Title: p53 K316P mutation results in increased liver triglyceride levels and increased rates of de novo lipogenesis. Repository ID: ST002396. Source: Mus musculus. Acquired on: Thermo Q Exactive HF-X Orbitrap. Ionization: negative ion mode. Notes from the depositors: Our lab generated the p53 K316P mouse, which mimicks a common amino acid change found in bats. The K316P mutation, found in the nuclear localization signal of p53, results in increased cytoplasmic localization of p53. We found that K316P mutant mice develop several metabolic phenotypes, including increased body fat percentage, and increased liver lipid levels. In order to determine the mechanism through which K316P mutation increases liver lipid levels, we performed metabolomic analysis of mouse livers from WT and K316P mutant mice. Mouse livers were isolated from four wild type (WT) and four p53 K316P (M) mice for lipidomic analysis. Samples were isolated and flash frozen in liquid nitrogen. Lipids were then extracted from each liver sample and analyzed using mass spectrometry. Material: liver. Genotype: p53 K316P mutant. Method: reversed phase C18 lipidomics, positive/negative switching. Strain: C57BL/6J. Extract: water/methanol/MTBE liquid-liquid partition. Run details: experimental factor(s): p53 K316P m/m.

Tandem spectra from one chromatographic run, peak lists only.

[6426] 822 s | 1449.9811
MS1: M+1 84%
152.9950 44
279.2329 100
280.2369 4
281.2485 20
415.2253 24
433.2352 8
695.4663 5
697.4870 6

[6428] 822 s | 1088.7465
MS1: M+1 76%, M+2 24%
85.0646 26
101.0708 34
143.1187 49
155.0815 58
157.1339 39
197.1286 100
243.1721 25
256.2018 33
289.1390 26
508.3457 35
651.2170 28
1088.7434 53

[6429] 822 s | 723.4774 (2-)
152.9950 13
279.2328 100
280.2348 8
283.2636 3
302.1888 6
415.2236 5
708.8578 4

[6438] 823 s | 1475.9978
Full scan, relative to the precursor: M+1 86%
152.9952 38
279.2332 100
280.2366 4
281.2486 15
302.2372 4
305.2493 10
307.2656 11
415.2257 19
433.2378 8
695.4608 4
723.5010 4

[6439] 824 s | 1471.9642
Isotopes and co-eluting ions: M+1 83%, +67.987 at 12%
152.9952 22
215.0856 11
254.9446 6
279.2333 100
280.2367 6
281.2488 21
310.9699 3
415.2259 12
853.4381 5
855.4567 6
1471.9636 11

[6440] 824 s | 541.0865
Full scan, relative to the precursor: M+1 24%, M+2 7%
61.0048 4
61.0080 4
75.9749 3
195.0234 9
213.0140 83
213.0372 5
215.0439 5
215.0777 13
215.1123 3
249.8807 4
404.0420 4
497.0958 100

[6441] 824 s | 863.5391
61.0109 62
65.9334 41
73.9846 38
213.0141 100
245.8770 40
254.0381 43
485.0674 38
780.1531 39
785.9222 41

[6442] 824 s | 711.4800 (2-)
112.1135 5
128.5649 5
152.9953 13
196.3884 5
216.0062 5
218.9727 5
253.2177 31
255.2317 13
279.2331 100
280.2386 10
281.2480 32
809.5735 5
846.4652 6

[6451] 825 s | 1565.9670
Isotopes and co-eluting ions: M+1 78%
124.6197 20
144.7302 19
150.6141 20
216.6349 100
279.2351 37
358.9564 22
451.4610 20
538.1185 21
556.9298 22
687.2917 24
1018.3685 25

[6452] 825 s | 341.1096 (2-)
52.4836 4
58.8547 4
59.0128 62
61.0062 8
71.0129 33
89.0234 100
97.1080 4
101.0233 24
113.0234 28
119.0341 34
131.0340 5
141.7826 3
149.0449 4
161.0451 5
179.0558 22
179.3489 4
212.7216 4
216.9889 5
236.9981 5
252.9885 4
254.9873 4
280.9839 8
282.9290 5
286.2518 4
290.9835 6
300.9914 11
320.9946 7
341.1086 8
345.3824 5

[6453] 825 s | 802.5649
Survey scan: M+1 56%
124.1489 50
164.0280 48
218.2537 100
218.2786 90
279.2322 99
441.9820 53
704.9188 66

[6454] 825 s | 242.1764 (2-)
53.0110 2
53.0295 2
54.8106 2
92.9946 2
104.8727 2
146.9612 2
181.1593 31
194.9879 2
198.1855 4
218.2528 5
221.8406 3
223.0006 3
224.1656 7
225.1496 52
242.1762 100
264.6384 2

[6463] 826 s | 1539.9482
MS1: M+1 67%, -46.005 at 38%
140.8471 27
152.9946 28
155.5658 29
279.2332 100
281.2493 33
302.2439 59
487.2268 31
713.2700 53
887.9803 32

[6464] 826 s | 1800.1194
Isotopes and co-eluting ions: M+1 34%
125.3444 25
146.1869 28
154.4652 29
215.6660 100
215.6910 54
226.2828 28
449.4567 36
762.8697 33
789.4581 29
890.3555 31

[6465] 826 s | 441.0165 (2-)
50.7764 5
61.0133 12
70.0166 5
84.4710 5
90.9636 5
96.9591 15
105.9627 5
232.5239 5
263.9777 6
316.9810 6
441.0169 100

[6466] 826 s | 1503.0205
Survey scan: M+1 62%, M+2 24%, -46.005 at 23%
108.0546 16
113.5783 15
114.1876 14
146.2453 15
152.9952 62
157.5399 18
231.8107 19
241.3524 19
278.2279 17
279.2329 100
302.1898 65
313.9890 18
434.2400 16
472.3808 19
710.5085 24
1167.9119 22

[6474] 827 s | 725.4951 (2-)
152.9949 20
279.2329 100
280.2368 16
281.2486 97
282.2522 9
415.2257 11

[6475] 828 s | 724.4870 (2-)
152.9949 13
279.2328 100
280.2363 17
281.2486 34
415.2283 7

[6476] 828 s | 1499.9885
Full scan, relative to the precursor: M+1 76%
129.9014 6
152.9948 39
259.2596 6
279.2328 100
281.2487 26
302.2383 13
302.7582 7
307.2653 23
402.2148 7
407.1472 7
415.2260 10
578.8130 6
706.5487 11
744.7163 6
855.4601 8
1232.9401 7
1499.9850 15

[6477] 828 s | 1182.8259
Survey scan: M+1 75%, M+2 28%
84.0242 63
143.0437 64
143.1191 56
197.1301 100
269.1338 60
404.3973 71
411.2461 64
973.6617 71

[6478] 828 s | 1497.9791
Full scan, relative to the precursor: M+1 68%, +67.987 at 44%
152.9950 27
279.2330 100
281.2474 19
302.2371 32
307.2627 16
466.1019 10
710.9132 17

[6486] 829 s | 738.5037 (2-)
152.9949 16
279.2329 100
280.2366 11
281.2488 46
282.2526 5
303.2322 4
307.2641 40
308.2688 5
309.2809 7
415.2258 9

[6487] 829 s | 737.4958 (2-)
102.7891 7
114.2231 7
152.9951 21
184.3342 7
249.1138 6
264.9719 8
279.2331 100
280.2346 8
281.2487 25
283.9016 6
302.2393 15
305.2506 9
307.2639 25
338.8332 7
448.8928 8
551.1937 7
710.5515 11

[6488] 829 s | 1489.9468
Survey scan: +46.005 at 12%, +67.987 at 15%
152.9949 31
173.1744 7
277.3225 7
279.2334 100
281.2490 70
415.2238 9
534.3302 8

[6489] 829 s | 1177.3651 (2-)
184.5985 7
188.8339 7
255.2318 11
279.2332 95
280.2374 10
281.2482 100
282.2516 13
284.5493 6
335.8405 8
415.2281 14
1723.7130 8

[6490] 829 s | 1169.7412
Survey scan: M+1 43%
152.9956 18
228.2698 9
273.1064 13
279.2329 100
281.2485 22
302.1901 25
340.3262 9
415.2278 12
562.0888 11
938.2262 11
965.6488 10

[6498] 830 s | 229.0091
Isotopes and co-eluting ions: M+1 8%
229.0090 100

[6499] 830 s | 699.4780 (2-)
108.7708 9
133.2263 10
152.7180 10
152.9951 31
253.2166 55
255.2324 56
279.2334 80
280.2369 16
281.2488 100
282.2526 12
283.2658 11
302.2363 34
375.9629 8
391.2247 9
540.7234 13
1016.2659 11

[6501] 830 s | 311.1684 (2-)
52.5103 1
60.7486 1
60.7518 1
79.1208 1
84.4840 1
94.8191 1
101.5797 1
139.4363 1
157.9270 1
178.9915 1
183.0113 8
184.0192 1
216.6545 2
244.9844 1
247.7604 1
290.9821 6
311.1687 100

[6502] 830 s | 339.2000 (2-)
60.4857 1
60.7484 3
72.5270 2
142.1972 1
183.0118 11
216.6612 7
250.9914 2
278.9828 2
284.7112 2
290.9873 3
298.9940 2
302.2277 2
318.9825 5
339.1999 100

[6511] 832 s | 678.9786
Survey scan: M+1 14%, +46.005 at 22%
61.0118 10
166.9919 100
302.1869 9
314.9852 15
678.9780 9

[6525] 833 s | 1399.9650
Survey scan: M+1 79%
152.9949 59
227.2003 6
253.2177 26
255.2329 100
279.2331 43
281.2478 21
302.1828 5
389.2075 6
391.2254 23
409.2350 7
415.2268 5
669.4502 3
671.4700 12
853.4411 3
1112.1824 3

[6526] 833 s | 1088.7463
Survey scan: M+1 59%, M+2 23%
101.0711 42
127.0491 30
143.1178 36
155.0817 83
173.8734 33
186.1242 46
197.1284 100
256.2023 43
284.2354 28
290.2348 28
327.7304 28
395.2814 28
599.9720 35
741.2156 34
893.6163 30

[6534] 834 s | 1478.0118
152.9950 40
279.2329 100
281.2487 23
305.2489 3
307.2648 12
309.2795 9
415.2256 21
433.2359 7
697.4796 3

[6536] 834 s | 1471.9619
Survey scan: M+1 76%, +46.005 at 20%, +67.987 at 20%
152.9949 22
215.0754 14
215.1015 14
254.9447 5
279.2331 100
280.2363 9
281.2487 16
325.8662 4
415.2241 15
610.8835 4
768.8141 4
845.3199 4
853.4393 6
855.4494 5
1471.9419 9

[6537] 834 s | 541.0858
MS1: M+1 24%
61.0137 6
195.0240 10
209.0583 3
213.0138 77
219.2544 4
257.0052 5
443.5086 3
497.0960 100
512.7753 3

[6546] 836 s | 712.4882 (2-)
125.9209 6
135.2317 5
140.2167 5
152.9950 25
191.8728 5
217.9419 9
217.9629 8
243.6651 5
253.2172 14
255.2325 51
279.2331 100
280.2378 7
281.2490 70
282.2525 7
389.2026 5
415.2272 7
612.9838 7
1167.9454 7
1285.8823 6

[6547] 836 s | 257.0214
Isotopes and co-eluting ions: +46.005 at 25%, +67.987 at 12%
61.9079 9
198.8331 11
213.0145 100
216.9885 41
219.8448 26
220.8457 13
221.8416 67
228.9889 18
236.9960 25

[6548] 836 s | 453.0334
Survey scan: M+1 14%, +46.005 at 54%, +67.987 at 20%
61.0070 9
61.0103 8
143.0105 23
151.1090 7
213.0133 60
251.2444 8
262.7272 6
302.1800 8
453.0339 100

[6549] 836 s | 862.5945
213.0132 100
302.2350 85
